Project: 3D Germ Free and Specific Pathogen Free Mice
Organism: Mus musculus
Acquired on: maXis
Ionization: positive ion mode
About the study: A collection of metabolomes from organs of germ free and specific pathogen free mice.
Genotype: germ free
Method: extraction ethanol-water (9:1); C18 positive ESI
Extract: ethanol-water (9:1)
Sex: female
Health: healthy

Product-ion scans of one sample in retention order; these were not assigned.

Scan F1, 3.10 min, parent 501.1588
strong (>30%): 501.1537
medium (5-30%): 137.0226 137.0587 197.0276 200.9324 223.9789 268.8574 269.0725 294.0633 345.1172

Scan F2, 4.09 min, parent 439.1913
strong (>30%): 233.0791
medium (5-30%): 152.0446 198.0264 201.0083 209.0488 231.1030 272.8319 286.0363 367.1382 437.2511

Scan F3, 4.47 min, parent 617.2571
strong (>30%): 617.2581
medium (5-30%): 165.0475 186.0342 256.9008 335.0965 355.0250 390.0331 423.0036 425.0585 472.9809

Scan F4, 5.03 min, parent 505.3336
strong (>30%): 505.3364
medium (5-30%): 177.0911 184.1032 200.0399 227.1432 261.1105 277.0640 283.9656 312.9975 489.2608

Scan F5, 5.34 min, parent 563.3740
strong (>30%): 563.3768
medium (5-30%): 151.1121 157.0810 175.0838 191.0911 196.0063 331.0674 343.2508 353.0573 463.2093

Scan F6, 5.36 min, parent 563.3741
strong (>30%): 563.3746
medium (5-30%): 163.1149 216.0447 241.1028 279.0398 293.0720 303.1762 365.1908 444.1532 458.9838

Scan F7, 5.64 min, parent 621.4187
strong (>30%): 621.4114
medium (5-30%): 227.1305 243.1308 266.9862 295.8417 354.0741 367.2487 388.1978 441.0457 619.3681

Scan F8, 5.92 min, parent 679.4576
strong (>30%): 679.4584
medium (5-30%): 184.0764 219.1735 226.1050 229.0919 293.2082 359.2761 381.1102 389.7347 538.8276

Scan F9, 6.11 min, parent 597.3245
strong (>30%): 409.2195 597.3239
medium (5-30%): 123.0878 173.0984 211.0952 244.1185 328.9622 410.2187 415.2347 437.2112

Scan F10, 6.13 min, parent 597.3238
strong (>30%): 597.3242
medium (5-30%): 147.1170 303.3704 311.0423 387.2423 409.2203 424.0922 437.2191 511.0125 595.3619

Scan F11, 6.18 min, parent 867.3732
strong (>30%): 453.1667 454.1734
medium (5-30%): 420.3261 437.1924 453.0860 455.1670 456.1749
weak (<5%): 275.8053 419.6540 451.2322

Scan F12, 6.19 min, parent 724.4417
strong (>30%): 437.1962 438.1956
medium (5-30%): 95.0531 164.9276 274.0682 295.1757 361.2057 361.3116 404.1345 663.3309
